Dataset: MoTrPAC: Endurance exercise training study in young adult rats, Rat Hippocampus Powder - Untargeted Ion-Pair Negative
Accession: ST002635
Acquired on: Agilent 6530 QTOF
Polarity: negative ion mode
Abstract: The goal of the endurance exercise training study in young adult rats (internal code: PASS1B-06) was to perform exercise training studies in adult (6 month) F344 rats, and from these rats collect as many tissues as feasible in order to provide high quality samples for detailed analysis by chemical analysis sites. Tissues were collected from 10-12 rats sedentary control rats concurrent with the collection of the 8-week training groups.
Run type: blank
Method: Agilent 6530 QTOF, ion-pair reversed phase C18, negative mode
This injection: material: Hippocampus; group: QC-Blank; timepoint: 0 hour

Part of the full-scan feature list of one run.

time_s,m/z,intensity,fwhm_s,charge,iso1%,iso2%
421,500.958,8.4e2,10,-,-,-
421,696.984,8.3e2,10,-,-,-
421,467.963,7.9e2,6,-,-,-
421,605.977,7.5e2,17,-,-,-
422,622.924,1.7e3,16,-,-,-
422,756.946,9.5e2,30,-,-,-
422,535.008,8.2e2,13,-,-,-
422,702.998,7.4e2,8,-,-,-
423,434.951,1.7e3,14,-,-,-
423,490.986,1.6e3,40,-,-,-
423,623.979,1.2e3,36,-,-,-
423,549.964,8.1e2,17,-,-,-
423,810.963,7.8e2,18,-,-,-
423,708.941,7.6e2,14,-,-,-
423,553.007,7.3e2,11,-,-,-
423,692.912,6.7e2,5,-,-,-
424,784.905,8.0e2,13,-,-,-
424,510.936,7.8e2,10,-,-,-
424,548.986,7.1e2,12,-,-,-
424,504.936,6.9e2,6,-,-,-
425,582.962,1.5e3,8,-,-,-
425,728.959,1.1e3,8,-,-,-
425,119.947,1.1e3,10,-,-,-
425,758.906,1.1e3,7,-,-,-
425,780.954,9.7e2,11,-,-,-
425,476.962,9.5e2,23,-,-,-
425,536.917,9.2e2,6,-,-,-
425,786.899,7.3e2,8,-,-,-
425,705.976,6.8e2,18,-,-,-
426,614.972,1.2e3,20,-,-,-
426,830.936,7.2e2,13,-,-,-
426,596.961,7.0e2,14,-,-,-
427,470.032,1.0e3,25,-,-,-
427,625.947,1.0e3,24,-,-,-
427,599.962,1.0e3,34,-,-,-
427,316.978,9.7e2,40,-,-,-
427,460.911,8.7e2,8,-,-,-
427,541.972,8.5e2,7,-,-,-
427,694.904,8.0e2,22,-,-,-
427,492.952,7.1e2,18,-,-,-
428,558.952,1.2e3,16,-,-,-
428,674.944,1.1e3,35,-,-,-
428,334.976,9.4e2,29,-,-,-
428,538.997,8.5e2,5,-,-,-
428,502.895,8.4e2,8,-,-,-
428,684.952,8.2e2,17,-,-,-
428,517.957,7.8e2,32,-,-,-
428,512.018,7.4e2,13,-,-,-
428,762.867,6.8e2,8,-,-,-
428,552.891,6.5e2,8,-,-,-
429,640.949,1.8e3,31,-,-,-
429,616.940,1.6e3,13,-,-,-
429,536.909,1.3e3,7,-,-,-
429,458.965,1.1e3,12,-,-,-
429,818.892,8.2e2,10,-,-,-
429,594.916,7.7e2,16,-,-,-
429,922.924,6.9e2,22,-,-,-
430,576.933,1.8e3,34,-,-,-
430,665.967,1.0e3,15,-,-,-
430,656.957,9.7e2,15,-,-,-
430,620.913,8.4e2,13,-,-,-
430,636.878,8.3e2,14,-,-,-
430,748.939,6.7e2,15,-,-,-
431,698.938,1.5e3,33,-,-,-
431,724.944,1.1e3,15,-,-,-
431,601.941,1.0e3,15,-,-,-
431,717.009,9.3e2,34,-,-,-
431,706.942,9.0e2,6,-,-,-
431,634.929,8.4e2,8,-,-,-
431,806.939,7.8e2,9,-,-,-
431,532.917,7.4e2,11,-,-,-
431,880.929,7.1e2,6,-,-,-
431,215.921,6.6e2,15,-,-,-
432,176.988,1.6e3,38,-,-,-
432,595.993,1.0e3,32,-,-,-
432,732.953,9.7e2,21,-,-,-
432,666.939,9.5e2,14,-,-,-
432,798.935,8.7e2,22,-,-,-
432,676.946,8.6e2,12,-,-,-
432,532.973,8.6e2,9,-,-,-
432,484.984,8.5e2,11,-,-,-
432,711.996,8.0e2,23,-,-,-
433,506.004,1.9e3,73,-,-,-
433,606.973,1.7e3,23,-,-,-
433,728.967,1.1e3,29,-,-,-
433,607.954,1.1e3,24,-,-,-
433,713.965,9.3e2,36,-,-,-
433,526.975,8.1e2,9,-,-,-
433,666.950,7.2e2,10,-,-,-
433,708.960,6.9e2,13,-,-,-
433,554.868,6.6e2,10,-,-,-
434,429.014,1.7e3,29,-,-,-
434,581.988,1.2e3,24,-,-,-
434,490.155,1.2e3,7,-,-,-
434,740.932,1.1e3,8,-,-,-
434,442.970,1.0e3,22,-,-,-
434,667.935,9.2e2,31,-,-,-
434,794.972,8.7e2,27,-,-,-
434,607.969,8.2e2,6,-,-,-
434,630.966,8.1e2,10,-,-,-
434,540.927,7.9e2,5,-,-,-
434,483.954,7.5e2,11,-,-,-
434,751.005,7.4e2,10,-,-,-
435,910.969,1.2e3,42,-,-,-
435,588.983,1.1e3,10,-,-,-
435,316.978,9.2e2,11,-,-,-
435,659.943,8.7e2,12,-,-,-
435,748.954,8.0e2,11,-,-,-
435,692.939,7.8e2,13,-,-,-
435,776.913,7.7e2,9,-,-,-
435,641.945,6.8e2,8,-,-,-
436,583.960,1.2e3,34,-,-,-
436,822.933,7.8e2,12,-,-,-
436,840.920,7.1e2,16,-,-,-
437,589.979,1.8e3,61,-,-,-
437,744.987,8.8e2,32,-,-,-
437,392.967,8.5e2,8,-,-,-
437,621.886,8.3e2,7,-,-,-
437,790.937,8.1e2,9,-,-,-
437,749.941,8.0e2,5,-,-,-
438,752.982,1.7e3,79,-,-,-
438,510.946,1.0e3,10,-,-,-
438,534.926,9.4e2,14,-,-,-
438,223.020,7.9e2,7,-,-,-
438,382.012,7.8e2,24,-,-,-
438,565.963,7.8e2,9,-,-,-
438,725.931,7.7e2,24,-,-,-
438,507.034,7.4e2,10,-,-,-
438,526.964,7.3e2,8,-,-,-
438,719.899,6.5e2,7,-,-,-
439,616.946,1.5e3,12,-,-,-
439,804.952,1.3e3,31,-,-,-
439,625.958,9.7e2,7,-,-,-
439,714.958,9.2e2,7,-,-,-
439,494.927,9.0e2,15,-,-,-
439,610.914,8.3e2,11,-,-,-
440,441.032,9.1e2,24,-,-,-
440,656.971,8.9e2,6,-,-,-
441,538.998,1.5e3,35,-,-,-
441,501.959,1.1e3,30,-,-,-
441,634.886,1.0e3,13,-,-,-
441,683.943,9.5e2,16,-,-,-
441,568.975,7.8e2,14,-,-,-
442,671.981,1.1e3,63,-,-,-
442,606.967,1.0e3,5,-,-,-
442,216.854,9.0e2,14,-,-,-
442,624.940,8.4e2,9,-,-,-
442,535.008,8.0e2,8,-,-,-
442,726.921,6.9e2,17,-,-,-
443,558.962,1.4e3,15,-,-,-
443,602.962,1.1e3,4,-,-,-
443,810.966,9.2e2,14,-,-,-
443,681.962,7.6e2,20,-,-,-
443,838.952,6.8e2,6,-,-,-
444,764.939,1.3e3,6,-,-,-
444,698.938,1.0e3,5,-,-,-
444,633.032,7.8e2,10,-,-,-
445,549.968,1.1e3,14,-,-,-
445,584.933,9.9e2,7,-,-,-
445,676.912,8.1e2,8,-,-,-
446,756.949,8.8e2,25,-,-,-
447,616.918,1.5e3,7,-,-,-
447,638.969,1.4e3,45,-,-,-
447,631.968,1.2e3,36,-,-,-
447,886.951,7.9e2,27,-,-,-
447,601.930,7.9e2,10,-,-,-
447,119.947,7.8e2,21,-,-,-
447,438.971,6.8e2,12,-,-,-
448,957.970,1.8e3,4,1,33,-
448,606.972,1.4e3,10,-,-,-
448,524.975,1.3e3,12,-,-,-
448,682.955,1.3e3,13,-,-,-
448,828.971,1.1e3,5,-,-,-
448,718.921,7.7e2,10,-,-,-
449,640.953,1.8e3,20,-,-,-
449,551.030,1.5e3,74,-,-,-
449,518.951,1.2e3,18,-,-,-
449,624.956,1.0e3,4,-,-,-
449,525.949,9.0e2,10,-,-,-
449,635.008,8.3e2,15,-,-,-
449,492.957,7.7e2,12,-,-,-
449,343.969,7.5e2,12,-,-,-
449,581.143,7.4e2,7,-,-,-
450,646.966,1.6e3,25,-,-,-
450,762.962,1.4e3,26,-,-,-
450,582.953,1.3e3,6,-,-,-
450,558.955,1.0e3,9,-,-,-
450,806.949,8.5e2,18,-,-,-
450,620.916,7.9e2,5,-,-,-
450,800.904,7.8e2,6,-,-,-
451,534.920,1.2e3,7,-,-,-
451,764.947,9.7e2,15,-,-,-
451,490.990,8.1e2,18,-,-,-
451,705.977,7.7e2,20,-,-,-
451,618.173,7.1e2,9,-,-,-
452,728.966,9.6e2,26,-,-,-
452,716.937,9.1e2,9,-,-,-
452,381.162,8.5e2,10,-,-,-
452,316.979,7.2e2,5,-,-,-
452,554.004,6.8e2,10,-,-,-
452,736.883,6.6e2,10,-,-,-
453,457.150,1.5e3,26,-,-,-
453,658.938,1.4e3,37,-,-,-
453,442.970,9.2e2,4,-,-,-
453,624.198,8.9e2,5,-,-,-
453,663.141,8.3e2,24,-,-,-
453,661.173,7.6e2,8,-,-,-
454,499.986,1.4e3,35,-,-,-
454,742.171,1.3e3,18,-,-,-
454,644.981,1.2e3,14,-,-,-
454,588.977,1.1e3,29,-,-,-
454,608.960,1.0e3,18,-,-,-
454,543.944,8.9e2,22,-,-,-
454,666.933,8.7e2,13,-,-,-
454,543.003,8.1e2,10,-,-,-
455,616.937,1.4e3,14,-,-,-
455,583.962,1.2e3,11,-,-,-
455,465.988,1.2e3,47,-,-,-
455,590.115,7.9e2,19,-,-,-
455,672.118,7.7e2,8,-,-,-
455,654.151,7.7e2,21,-,-,-
455,730.952,7.6e2,8,-,-,-
455,536.909,6.5e2,18,-,-,-
456,143.992,1.8e3,23,-,-,-
456,472.146,1.8e3,19,-,-,-
456,390.143,1.6e3,17,-,-,-
456,792.996,1.5e3,26,-,-,-
456,464.995,1.4e3,14,-,-,-
456,564.984,1.3e3,11,-,-,-
456,545.168,1.2e3,9,-,-,-
456,747.966,9.5e2,16,-,-,-
456,537.180,8.4e2,15,-,-,-
456,526.959,7.9e2,12,-,-,-
456,499.138,7.8e2,20,-,-,-
456,408.980,7.6e2,9,-,-,-
456,508.989,7.6e2,6,-,-,-
456,709.923,6.8e2,9,-,-,-
457,660.168,1.9e3,18,-,-,-
457,496.161,1.6e3,7,-,-,-
457,627.016,1.4e3,40,-,-,-
457,524.971,9.8e2,15,-,-,-
457,534.928,9.3e2,5,-,-,-
457,475.123,8.7e2,26,-,-,-
457,581.136,8.5e2,19,-,-,-
457,542.955,8.2e2,12,-,-,-
457,689.951,7.0e2,39,-,-,-
458,378.188,1.9e3,19,-,-,-
458,554.148,1.6e3,18,1,33,-
458,675.022,1.3e3,65,-,-,-
458,484.983,9.0e2,6,-,-,-
458,382.987,8.6e2,11,-,-,-
458,557.118,8.6e2,10,-,-,-
459,614.975,1.2e3,10,-,-,-
459,258.991,1.2e3,14,-,-,-
459,636.152,9.7e2,24,1,59,-
459,474.144,9.1e2,18,-,-,-
459,624.193,8.9e2,15,-,-,-
459,624.966,8.3e2,7,-,-,-
460,372.171,2.0e3,20,-,-,-
460,704.978,1.7e3,10,-,-,-
460,542.194,1.4e3,15,-,-,-
460,616.949,1.2e3,9,-,-,-
460,481.987,1.2e3,78,-,-,-
460,490.156,1.1e3,24,-,-,-
460,786.978,1.1e3,50,-,-,-
460,539.152,1.1e3,29,-,-,-
460,599.956,1.0e3,13,-,-,-
460,490.984,1.0e3,12,-,-,-
460,547.989,1.0e3,32,-,-,-
460,625.006,9.0e2,8,-,-,-
460,566.969,8.1e2,10,-,-,-
460,758.925,7.7e2,8,-,-,-
460,223.020,7.5e2,26,-,-,-
460,667.938,7.2e2,6,-,-,-
460,711.998,7.1e2,16,-,-,-
460,824.916,6.6e2,13,-,-,-
461,464.988,1.8e3,14,-,-,-
461,549.025,1.4e3,15,-,-,-
461,299.159,1.3e3,24,-,-,-
461,618.179,1.1e3,20,-,-,-
461,458.966,1.1e3,14,-,-,-
461,682.947,1.1e3,9,-,-,-
461,374.992,1.1e3,11,-,-,-
461,431.054,1.0e3,20,-,-,-
461,713.969,1.0e3,25,-,-,-
461,647.960,7.1e2,16,-,-,-
462,670.982,1.9e3,24,-,-,-
462,834.982,1.5e3,25,-,-,-
462,828.964,1.3e3,16,-,-,-
462,788.956,9.5e2,13,-,-,-
462,816.902,6.7e2,11,-,-,-
463,686.974,1.5e3,60,-,-,-
463,467.023,1.3e3,15,-,-,-
463,582.965,1.3e3,15,-,-,-
463,728.957,1.0e3,10,-,-,-
463,215.922,9.1e2,30,-,-,-
463,572.147,7.8e2,9,-,-,-
463,382.983,7.6e2,7,-,-,-
463,517.959,6.8e2,7,-,-,-
464,625.946,1.2e3,30,-,-,-
464,623.977,1.0e3,13,-,-,-
464,762.961,8.8e2,9,-,-,-
464,624.947,8.8e2,7,-,-,-
464,581.985,7.8e2,18,-,-,-
464,532.980,7.7e2,10,-,-,-
464,375.145,6.6e2,13,-,-,-
464,753.983,6.6e2,11,-,-,-
465,463.166,1.3e3,23,-,-,-
465,762.969,1.0e3,12,-,-,-
465,381.162,9.8e2,17,-,-,-
465,707.947,9.5e2,8,-,-,-
465,585.936,8.7e2,17,-,-,-
465,595.995,8.4e2,12,-,-,-
465,751.003,8.3e2,12,-,-,-
466,472.003,1.2e3,9,-,-,-
466,583.957,9.6e2,8,-,-,-
466,720.976,8.2e2,24,-,-,-
466,614.986,7.2e2,12,-,-,-
467,513.991,1.1e3,20,-,-,-
467,483.968,1.1e3,10,-,-,-
467,744.991,9.2e2,26,-,-,-
467,641.949,8.9e2,6,-,-,-
467,390.002,8.4e2,24,-,-,-
467,868.985,6.6e2,10,-,-,-
468,583.963,9.3e2,22,-,-,-
469,507.975,2.0e3,59,-,-,-
469,425.973,1.7e3,26,-,-,-
469,483.959,1.2e3,28,-,-,-
471,629.991,8.2e2,10,-,-,-
473,398.982,7.3e2,18,-,-,-
475,443.946,9.5e2,5,-,-,-
475,474.976,8.2e2,21,-,-,-
477,565.961,8.9e2,18,-,-,-
478,219.977,1.3e3,25,-,-,-
478,468.961,7.7e2,21,-,-,-
479,243.899,1.2e3,13,-,-,-
480,299.007,7.7e2,29,-,-,-
482,465.984,9.9e2,14,-,-,-
482,601.932,8.3e2,7,-,-,-
485,393.118,8.2e2,14,-,-,-
486,507.978,1.0e3,12,-,-,-
487,516.964,1.1e3,14,-,-,-
487,245.894,7.4e2,16,-,-,-
488,604.978,6.8e2,18,-,-,-
489,243.901,1.2e3,10,-,-,-
489,376.208,7.9e2,23,-,-,-
489,383.984,7.5e2,13,-,-,-
490,741.808,6.6e2,17,-,-,-
494,982.018,9.8e2,22,-,-,-
495,510.948,1.0e3,8,-,-,-
495,650.814,6.7e2,15,-,-,-
496,984.995,7.9e2,53,-,-,-
500,483.964,6.7e2,11,-,-,-
502,116.929,1.8e3,14,-,-,-
502,565.964,7.2e2,17,-,-,-
505,225.926,1.8e3,5,-,-,-
505,358.199,8.5e2,31,-,-,-
506,468.959,6.7e2,12,-,-,-
507,115.921,1.3e3,5,-,-,-
512,745.138,6.9e2,6,-,-,-
513,446.052,1.3e3,7,-,-,-
513,723.157,1.2e3,8,-,-,-
513,483.960,9.1e2,10,-,-,-
513,443.077,8.1e2,9,-,-,-
513,531.031,7.2e2,6,-,-,-
515,132.924,1.5e3,9,-,-,-
516,562.989,8.3e2,20,-,-,-
516,390.000,8.3e2,7,-,-,-
516,627.017,7.5e2,9,-,-,-
517,474.974,6.7e2,25,-,-,-
518,100.934,6.9e2,54,-,-,-
521,468.965,9.2e2,9,-,-,-
521,595.994,6.8e2,7,-,-,-
522,299.006,9.1e2,7,-,-,-
523,984.996,8.1e2,10,-,-,-
526,583.958,7.4e2,6,-,-,-
528,141.017,1.4e3,9,-,-,-
528,669.007,7.9e2,10,-,-,-
528,593.020,6.5e2,18,-,-,-
529,507.979,1.3e3,7,-,-,-
529,510.948,8.4e2,10,-,-,-
530,627.019,8.8e2,4,-,-,-
531,468.961,6.6e2,14,-,-,-
532,469.028,1.7e3,10,-,-,-
533,326.193,7.6e2,19,-,-,-
536,225.926,9.9e2,25,-,-,-
537,346.298,8.3e2,9,-,-,-
538,533.031,6.7e2,19,-,-,-
540,316.920,9.9e2,8,-,-,-
542,390.001,6.7e2,16,-,-,-
543,536.007,7.8e2,14,-,-,-
545,451.028,6.8e2,17,-,-,-
547,87.046,7.7e2,21,-,-,-
550,486.876,1.5e3,6,-,-,-
555,571.854,1.3e3,9,-,-,-
556,656.831,1.0e3,16,-,-,-
558,161.914,1.1e3,10,-,-,-
559,592.951,8.2e2,9,-,-,-
560,326.192,7.7e2,28,-,-,-
560,141.016,6.5e2,12,-,-,-
